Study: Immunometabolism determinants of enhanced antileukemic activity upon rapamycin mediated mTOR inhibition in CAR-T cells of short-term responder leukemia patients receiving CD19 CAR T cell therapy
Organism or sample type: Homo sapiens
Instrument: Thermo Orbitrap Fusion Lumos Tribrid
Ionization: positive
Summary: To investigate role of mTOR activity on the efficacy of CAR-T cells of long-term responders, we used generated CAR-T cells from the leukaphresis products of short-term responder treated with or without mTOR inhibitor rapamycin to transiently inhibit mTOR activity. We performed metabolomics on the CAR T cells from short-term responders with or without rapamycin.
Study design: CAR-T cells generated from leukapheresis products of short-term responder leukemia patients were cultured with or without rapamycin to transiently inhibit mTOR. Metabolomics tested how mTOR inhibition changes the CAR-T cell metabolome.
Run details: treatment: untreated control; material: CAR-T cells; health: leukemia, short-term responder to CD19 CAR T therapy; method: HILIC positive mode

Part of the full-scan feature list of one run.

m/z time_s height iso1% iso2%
422.195 579 1.9e5 - -
270.038 579 1.8e5 - -
149.079 579 1.3e5 - -
120.081 579 1.5e6 - -
537.201 579 1.3e6 31 -
228.020 579 5.0e5 - -
411.074 579 4.7e5 22 44
337.143 579 4.2e5 - -
395.195 579 3.2e5 24 -
122.068 579 2.7e5 - -
144.113 579 2.7e5 - -
431.140 579 2.5e5 - -
91.054 579 2.3e5 - -
103.054 579 2.2e5 - -
94.073 579 1.9e5 - -
106.073 579 1.9e5 - -
285.026 579 1.6e5 - -
132.053 580 1.4e6 - -
167.081 580 1.1e6 - -
167.105 580 3.6e5 - -
167.075 580 2.6e5 - -
308.139 580 2.6e5 - -
394.102 580 2.4e5 - -
132.102 581 7.1e5 - -
89.035 581 5.5e5 - -
393.101 581 3.5e5 - -
144.102 581 2.4e5 - -
408.180 581 2.1e5 - -
416.068 581 1.2e5 - -
131.082 581 1.2e5 - -
106.086 581 1.3e6 - -
250.086 581 3.5e5 - -
191.090 581 2.4e5 - -
249.080 581 2.1e5 - -
152.071 581 2.0e5 - -
204.020 581 1.6e5 - -
105.066 581 1.5e5 - -
324.184 582 1.2e5 - -
359.124 582 2.8e5 - -
430.161 582 1.6e5 - -
167.163 583 1.5e6 7 -
89.071 583 1.7e5 - -
102.128 583 1.1e6 - -
81.045 583 5.7e5 - -
83.060 584 1.4e6 - -
102.055 584 2.4e5 - -
119.083 585 1.6e5 - -
229.004 585 1.6e5 - -
140.068 585 1.6e5 - -
287.040 585 1.8e5 - -
97.076 586 2.1e5 - -
98.071 586 2.0e5 - -
130.159 586 4.5e5 - -
118.093 586 1.2e5 - -
83.060 587 1.4e6 - -
241.085 587 3.5e5 - -
101.071 587 3.4e5 - -
182.032 587 1.7e5 - -
435.162 587 1.6e5 - -
291.062 588 8.1e5 - -
125.107 588 6.1e5 - -
252.020 588 6.0e5 - -
200.023 588 5.9e5 9 -
124.087 588 5.9e5 - -
84.911 588 4.8e5 - -
313.044 588 4.1e5 - -
210.993 588 2.5e5 - -
162.907 588 1.9e5 - -
83.060 589 1.4e6 - -
81.045 589 5.6e5 - -
89.035 589 4.7e5 - -
158.012 589 4.2e5 - -
100.087 589 3.5e5 - -
86.909 589 3.3e5 - -
88.076 589 2.9e5 - -
180.979 589 1.4e5 - -
329.018 589 3.2e5 - -
84.911 590 1.1e6 - -
86.909 590 5.0e5 - -
307.036 590 4.3e5 - -
96.922 590 1.4e5 - -
179.035 590 1.4e6 - -
181.033 590 5.7e5 - -
344.992 590 4.3e5 - -
194.855 590 3.7e5 - -
223.075 590 2.9e5 - -
162.009 590 2.4e5 - -
160.901 590 1.5e5 - -
178.123 590 1.2e5 - -
112.896 591 1.5e6 - -
79.990 591 3.8e5 - -
122.071 592 9.5e5 - -
233.079 592 6.2e5 - -
144.048 592 4.1e5 - -
164.128 592 1.7e5 - -
120.966 592 1.2e5 - -
243.001 592 1.2e6 - -
156.079 592 4.8e5 - -
438.955 592 2.4e5 - -
340.978 592 2.3e5 - -
